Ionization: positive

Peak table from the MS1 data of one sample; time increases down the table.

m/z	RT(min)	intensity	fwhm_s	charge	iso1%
955.219	5.32	2.9e1	3	-	-
507.104	5.34	1.8e1	4	-	-
801.222	5.34	1.9e1	4	-	-
141.958	5.35	4.2e1	24	-	-
133.095	5.35	3.9e1	3	-	-
195.133	5.36	4.6e1	2	-	-
520.220	5.36	2.2e1	5	-	-
209.149	5.36	1.4e1	4	-	-
156.965	5.39	1.6e1	5	-	-
835.258	5.39	2.0e1	3	-	-
185.112	5.40	1.9e1	4	-	-
112.957	5.41	2.1e1	4	-	-
171.994	5.41	1.2e1	5	-	-
112.012	5.44	2.3e1	17	-	-
169.977	5.44	1.2e1	3	-	-
159.960	5.45	1.9e1	9	-	-
221.074	5.45	1.2e1	3	-	-
149.019	5.45	1.3e1	5	-	-
719.199	5.47	4.2e1	4	1	51
660.183	5.47	3.2e1	3	-	-
110.015	5.47	2.5e1	12	-	-
113.962	5.50	6.6e1	47	-	-
744.192	5.50	6.4e1	4	-	-
156.968	5.50	1.2e1	4	-	-
745.181	5.52	5.9e1	4	-	-
711.186	5.54	3.1e1	5	-	-
835.227	5.56	1.7e1	6	-	-
692.239	5.56	1.2e1	4	-	-
128.949	5.56	6.1e1	65	-	-
801.223	5.57	3.4e1	5	-	-
145.928	5.57	2.1e1	5	-	-
157.996	5.57	1.7e1	9	-	-
100.509	5.57	1.4e1	16	-	-
126.957	5.58	1.2e1	8	-	-
802.200	5.59	1.5e1	4	-	-
493.127	5.62	3.1e1	8	-	-
114.969	5.62	1.3e1	5	-	-
468.220	5.63	5.0e1	3	-	-
169.970	5.63	1.5e1	6	-	-
186.952	5.64	5.1e1	17	-	-
115.962	5.64	2.0e1	5	-	-
599.285	5.66	4.3e1	4	-	-
600.298	5.67	1.7e1	3	-	-
112.012	5.67	2.8e1	11	-	-
567.163	5.70	4.9e1	3	-	-
111.981	5.70	2.3e1	14	-	-
494.107	5.70	1.2e1	3	-	-
711.180	5.71	2.8e1	3	-	-
114.967	5.72	1.5e1	4	-	-
115.962	5.73	1.9e1	7	-	-
157.998	5.73	1.3e1	7	-	-
771.191	5.74	6.7e1	4	-	-
241.873	5.75	1.2e1	5	-	-
213.145	5.78	5.3e1	3	-	-
114.972	5.79	1.3e1	8	-	-
580.131	5.80	2.3e1	6	-	-
112.011	5.83	3.0e1	8	-	-
110.011	5.84	1.2e1	2	-	-
112.953	5.84	1.2e1	4	-	-
219.098	5.85	1.8e1	3	-	-
141.956	5.86	4.8e1	27	-	-
186.953	5.89	4.1e1	5	-	-
139.035	5.90	4.7e1	4	-	-
121.025	5.90	2.6e1	4	-	-
1469.431	5.94	2.2e1	3	-	-
112.956	5.94	1.4e1	4	-	-
141.954	5.94	4.1e1	5	-	-
1137.267	5.94	2.3e1	4	-	-
128.951	5.97	5.9e1	7	-	-
115.963	6.00	1.9e1	6	-	-
145.927	6.00	1.6e1	8	-	-
100.506	6.00	1.5e1	8	-	-
186.950	6.01	4.5e1	4	-	-
143.957	6.01	1.4e1	9	-	-
631.151	6.03	1.9e1	3	-	-
699.178	6.04	6.9e1	4	-	-
169.972	6.07	2.3e1	13	-	-
171.987	6.08	1.9e1	4	-	-
112.959	6.08	1.8e1	5	-	-
154.987	6.08	1.6e1	7	-	-
100.507	6.12	2.2e1	16	-	-
629.130	6.14	2.1e1	4	-	-
182.977	6.14	1.5e1	4	-	-
157.996	6.17	1.8e1	5	-	-
115.962	6.18	2.0e1	4	-	-
141.953	6.20	3.8e1	4	-	-
158.000	6.21	1.5e1	5	-	-
158.006	6.22	1.3e1	3	-	-
182.972	6.23	1.6e1	3	-	-
303.879	6.23	1.2e1	4	-	-
114.970	6.24	1.6e1	3	-	-
659.181	6.24	1.3e1	4	-	-
241.880	6.25	1.6e1	5	-	-
112.957	6.26	1.8e1	5	-	-
169.977	6.27	1.8e1	8	-	-
112.014	6.27	3.7e1	4	-	-
689.186	6.30	3.1e1	4	-	-
399.191	6.31	4.7e1	4	-	-
186.956	6.32	5.3e1	15	-	-
110.016	6.32	2.4e1	3	-	-
179.141	6.33	3.8e1	4	-	-
714.275	6.33	2.2e1	3	1	45
481.302	6.34	4.1e1	3	-	-
139.980	6.34	1.7e1	4	-	-
475.110	6.35	1.3e1	5	-	-
111.016	6.36	7.1e1	77	-	-
169.970	6.36	1.4e1	5	-	-
258.883	6.36	1.2e1	7	-	-
111.983	6.37	3.2e1	10	-	-
154.988	6.37	1.4e1	4	-	-
171.987	6.38	1.7e1	8	-	-
145.929	6.38	1.7e1	5	-	-
547.279	6.39	4.0e1	5	-	-
112.012	6.40	3.3e1	15	-	-
149.949	6.40	1.8e1	4	-	-
158.001	6.40	1.5e1	8	-	-
115.960	6.42	1.7e1	4	-	-
600.322	6.43	1.3e1	5	-	-
102.094	6.44	1.2e1	3	-	-
186.953	6.44	5.1e1	7	-	-
141.957	6.45	5.2e1	15	-	-
730.199	6.46	2.0e1	5	-	-
166.082	6.48	2.5e1	4	-	-
112.960	6.49	1.8e1	7	-	-
115.961	6.50	1.9e1	3	-	-
114.968	6.51	1.7e1	12	-	-
143.958	6.52	1.3e1	3	-	-
128.949	6.53	6.6e1	22	-	-
111.979	6.57	2.8e1	11	-	-
156.971	6.57	1.6e1	6	-	-
110.015	6.58	3.0e1	19	-	-
143.952	6.58	1.5e1	5	-	-
159.961	6.59	1.7e1	4	-	-
128.947	6.60	5.9e1	6	-	-
112.953	6.60	2.3e1	10	-	-
549.283	6.61	3.7e1	6	-	-
800.276	6.63	1.4e1	6	-	-
550.292	6.64	1.7e1	4	-	-
139.983	6.65	2.2e1	8	-	-
115.966	6.65	2.0e1	9	-	-
154.988	6.65	1.7e1	4	-	-
141.960	6.65	5.6e1	5	-	-
141.956	6.69	5.4e1	15	-	-
241.877	6.70	1.5e1	4	-	-
112.015	6.71	2.9e1	15	-	-
115.961	6.71	2.2e1	5	-	-
110.013	6.72	2.1e1	5	-	-
182.966	6.76	1.4e1	3	-	-
143.956	6.76	1.3e1	5	-	-
159.960	6.76	2.0e1	8	-	-
158.000	6.77	1.6e1	6	-	-
156.967	6.78	1.3e1	5	-	-
141.956	6.79	6.3e1	23	-	-
111.980	6.80	3.2e1	22	-	-
145.933	6.81	1.7e1	4	-	-
186.954	6.82	5.5e1	21	-	-
114.965	6.82	1.2e1	6	-	-
128.949	6.85	7.0e1	14	-	-
130.964	6.87	7.6e1	150	-	-
156.966	6.87	1.2e1	4	-	-
111.516	6.88	1.3e1	5	-	-
169.974	6.90	2.2e1	6	-	-
100.505	6.93	2.4e1	20	-	-
154.989	6.93	2.1e1	4	-	-
415.151	6.94	1.6e1	5	-	-
143.952	6.97	1.4e1	5	-	-
159.969	7.00	1.4e1	6	-	-
497.129	7.01	3.9e1	5	-	-
100.506	7.01	1.9e1	23	-	-
241.887	7.01	1.4e1	6	-	-
156.960	7.01	1.3e1	5	-	-
114.966	7.01	1.3e1	6	-	-
115.965	7.04	2.0e1	5	-	-
171.987	7.04	1.7e1	5	-	-
169.977	7.04	1.6e1	10	-	-
186.951	7.05	4.9e1	7	-	-
332.082	7.06	6.7e1	5	-	-
332.075	7.07	7.5e1	6	-	-
429.996	7.07	1.7e1	4	-	-
100.509	7.09	1.9e1	9	-	-
171.993	7.09	1.6e1	9	-	-
145.926	7.11	1.6e1	4	-	-
382.141	7.14	2.4e1	2	-	-
506.344	7.14	1.5e1	5	-	-
764.266	7.14	1.2e1	3	-	-
385.149	7.15	7.0e1	7	1	30
360.270	7.15	6.1e1	7	-	-
346.254	7.15	5.2e1	5	-	-
374.287	7.15	2.6e1	5	-	-
424.146	7.15	2.4e1	5	-	-
603.410	7.15	2.3e1	4	-	-
487.333	7.15	1.9e1	5	-	-
732.330	7.15	1.8e1	6	-	-
159.114	7.15	4.6e1	6	-	-
367.177	7.15	3.4e1	3	-	-
133.099	7.15	3.2e1	6	-	-
692.338	7.15	2.7e1	5	1	59
239.174	7.15	2.3e1	3	-	-
235.164	7.16	4.3e1	4	-	-
708.360	7.16	2.8e1	4	-	-
265.211	7.16	1.8e1	4	-	-
111.514	7.16	1.1e1	5	-	-
213.146	7.17	5.5e1	5	-	-
135.115	7.17	2.1e1	4	-	-
682.407	7.18	1.3e1	4	-	-
143.957	7.19	1.5e1	3	-	-
497.136	7.20	3.1e1	6	-	-
141.955	7.25	4.6e1	5	-	-
112.956	7.26	2.3e1	5	-	-
157.997	7.26	1.2e1	8	-	-
169.973	7.26	1.9e1	3	-	-
159.961	7.26	1.8e1	9	-	-
154.983	7.30	1.5e1	4	-	-
186.952	7.31	5.8e1	7	-	-
128.949	7.32	7.0e1	37	-	-
117.953	7.35	1.8e1	4	-	-
158.000	7.36	1.6e1	7	-	-
169.976	7.37	2.0e1	6	-	-
396.224	7.39	2.4e1	3	-	-
100.505	7.40	1.8e1	7	-	-
303.878	7.40	1.2e1	5	-	-
156.967	7.41	1.5e1	10	-	-
231.049	7.42	1.8e1	4	-	-
145.928	7.42	1.3e1	3	-	-
141.958	7.43	5.6e1	17	-	-
113.961	7.45	6.7e1	6	-	-
117.930	7.45	1.2e1	7	-	-
157.998	7.45	1.2e1	5	-	-
154.989	7.46	1.9e1	5	-	-
171.989	7.46	1.7e1	12	-	-
111.519	7.46	1.3e1	10	-	-
112.014	7.47	4.6e1	28	-	-
113.963	7.49	6.4e1	8	-	-
186.954	7.50	5.6e1	4	-	-
323.079	7.50	3.2e1	6	-	-
111.981	7.50	3.2e1	8	-	-
115.961	7.50	2.5e1	7	-	-
147.114	7.51	4.1e1	7	-	-
139.981	7.52	1.8e1	6	-	-
100.505	7.52	1.8e1	7	-	-
165.125	7.53	4.9e1	6	-	-
171.986	7.53	1.8e1	8	-	-
612.282	7.56	4.5e1	5	-	-
308.081	7.56	2.8e1	7	-	-
596.287	7.56	1.6e1	3	-	-
213.145	7.57	6.7e1	6	-	-
507.349	7.57	5.1e1	4	-	-
348.271	7.57	4.2e1	8	-	-
267.062	7.57	4.1e1	3	-	-
426.164	7.57	2.0e1	5	-	-
211.126	7.57	1.4e1	5	-	-
177.124	7.58	6.0e1	6	-	-
159.111	7.58	5.7e1	7	-	-
196.140	7.58	4.5e1	6	-	-
135.116	7.58	3.3e1	3	-	-
167.139	7.58	2.9e1	3	-	-
376.303	7.58	2.4e1	3	-	-
625.451	7.58	1.9e1	3	-	-
133.099	7.59	3.5e1	12	-	-
481.301	7.59	1.9e1	5	-	-
386.166	7.60	2.3e1	6	-	-
367.152	7.61	3.7e1	4	-	-
110.013	7.61	2.0e1	5	-	-
301.242	7.61	1.6e1	6	-	-
305.076	7.61	1.2e1	4	-	-
388.167	7.62	1.9e1	4	-	-
143.953	7.62	1.3e1	9	-	-
115.963	7.63	2.0e1	6	-	-
259.202	7.63	2.0e1	2	-	-
167.136	7.64	2.0e1	5	-	-
112.016	7.64	2.9e1	3	-	-
135.112	7.66	2.6e1	13	-	-
135.115	7.67	3.4e1	5	-	-
480.227	7.67	2.5e1	2	-	-
486.230	7.67	1.3e1	3	-	-
273.075	7.69	3.0e1	4	-	-
237.143	7.70	6.1e1	8	-	-
227.120	7.70	4.4e1	5	-	-
485.233	7.70	2.8e1	4	-	-
121.099	7.70	2.0e1	6	-	-
137.131	7.70	2.7e1	6	-	-
171.987	7.71	1.1e1	4	-	-
112.956	7.72	2.1e1	8	-	-
154.987	7.74	1.7e1	10	-	-
241.871	7.74	1.2e1	6	-	-
141.956	7.75	5.2e1	5	-	-
309.105	7.75	1.5e1	4	-	-
169.972	7.75	2.0e1	5	-	-
156.962	7.75	1.5e1	12	-	-
126.958	7.75	1.1e1	4	-	-
111.981	7.80	2.8e1	18	-	-
115.963	7.80	2.4e1	8	-	-
184.980	7.80	1.6e1	4	-	-
182.977	7.82	1.5e1	3	-	-
145.930	7.83	2.7e1	4	-	-
110.016	7.84	3.7e1	43	-	-
130.965	7.87	7.3e1	29	-	-
171.987	7.88	1.7e1	5	-	-
602.346	7.89	2.5e1	3	-	-
679.240	7.91	1.8e1	5	-	-
241.883	7.91	1.7e1	5	-	-
684.247	7.91	1.2e1	4	-	-
186.952	7.92	5.9e1	18	-	-
531.280	7.92	4.7e1	5	-	-
568.312	7.92	4.1e1	7	-	-
680.250	7.92	2.0e1	8	-	-
602.335	7.92	1.7e1	6	-	-
236.929	7.92	1.2e1	4	-	-
636.207	7.93	2.4e1	4	-	-
111.979	7.93	2.3e1	5	-	-
513.273	7.93	1.8e1	7	-	-
607.291	7.94	6.5e1	6	-	-
257.223	7.94	2.9e1	4	-	-
115.963	7.95	2.5e1	6	-	-
143.954	7.95	1.7e1	4	-	-
640.230	7.95	1.6e1	8	-	-
641.233	7.95	1.2e1	2	-	-
169.975	7.97	2.1e1	7	-	-
111.515	7.97	1.6e1	12	-	-
548.275	7.97	1.3e1	4	-	-
111.984	7.98	2.6e1	11	-	-
602.344	7.99	1.6e1	3	-	-
100.507	8.01	2.7e1	42	-	-
141.958	8.02	5.7e1	21	-	-
145.931	8.05	1.8e1	10	-	-
128.950	8.06	6.7e1	28	-	-
169.974	8.06	2.5e1	11	-	-
159.959	8.08	2.0e1	15	-	-
113.962	8.10	7.5e1	192	-	-
154.988	8.10	2.6e1	11	-	-
114.969	8.10	1.3e1	3	-	-
139.986	8.12	2.5e1	5	-	-
111.515	8.13	1.3e1	7	-	-
241.885	8.15	1.8e1	6	-	-
112.958	8.16	2.3e1	4	-	-
171.986	8.16	1.7e1	4	-	-
112.013	8.17	4.4e1	34	-	-
126.959	8.19	1.5e1	3	-	-
115.963	8.20	2.3e1	20	-	-
128.950	8.21	6.9e1	21	1	13
114.970	8.24	1.4e1	9	-	-
169.975	8.24	2.0e1	3	-	-
111.518	8.24	1.9e1	11	-	-
111.982	8.26	3.3e1	10	-	-
145.925	8.26	2.3e1	8	-	-
228.193	8.29	1.9e1	3	1	26
143.956	8.31	1.7e1	10	-	-
145.932	8.32	1.8e1	5	-	-
114.072	8.32	1.1e1	3	-	-
186.955	8.34	6.5e1	15	-	-
114.968	8.36	1.7e1	16	-	-
140.992	8.38	1.2e1	3	-	-
110.015	8.39	3.4e1	8	-	-
130.964	8.41	7.0e1	42	-	-
112.957	8.41	2.4e1	6	-	-
111.518	8.41	1.6e1	5	-	-
157.997	8.41	1.4e1	3	-	-
169.975	8.42	2.2e1	5	-	-
143.959	8.43	1.8e1	4	-	-
171.990	8.46	1.9e1	5	-	-
186.954	8.47	5.8e1	4	-	-
111.976	8.47	2.9e1	5	-	-
241.885	8.47	1.5e1	3	-	-
154.985	8.48	1.8e1	3	-	-
110.017	8.51	4.5e1	8	-	-
143.955	8.52	1.8e1	3	-	-
324.207	8.52	1.1e1	3	-	-
100.507	8.52	2.3e1	5	-	-
182.977	8.52	1.8e1	6	-	-
141.957	8.53	6.5e1	18	-	-
141.958	8.57	6.3e1	10	-	-
111.514	8.59	1.2e1	4	-	-
157.999	8.61	1.6e1	5	-	-
112.014	8.62	5.8e1	59	-	-
115.963	8.62	2.3e1	17	-	-
149.949	8.62	1.4e1	5	-	-
199.989	8.63	1.1e1	10	-	-
111.980	8.65	3.4e1	3	-	-
112.960	8.66	2.1e1	6	-	-
186.953	8.67	6.2e1	3	-	-
112.516	8.67	1.3e1	9	-	-
169.976	8.68	2.4e1	15	-	-
159.965	8.68	1.3e1	7	-	-
265.102	8.70	2.6e1	5	-	-
154.988	8.70	2.1e1	9	-	-
182.981	8.73	1.7e1	4	-	-
139.989	8.74	2.0e1	4	-	-
112.955	8.74	1.7e1	4	-	-
159.962	8.74	1.6e1	6	-	-
157.997	8.74	1.3e1	4	-	-
115.960	8.75	2.4e1	6	-	-
111.516	8.75	2.0e1	17	-	-
111.984	8.78	3.6e1	4	-	-
171.992	8.79	2.2e1	4	-	-
141.959	8.79	6.5e1	17	-	-
145.925	8.83	2.0e1	9	-	-
184.983	8.83	2.0e1	5	-	-
139.984	8.85	2.6e1	7	-	-
143.957	8.85	1.7e1	6	-	-
113.015	8.85	1.3e1	2	-	-
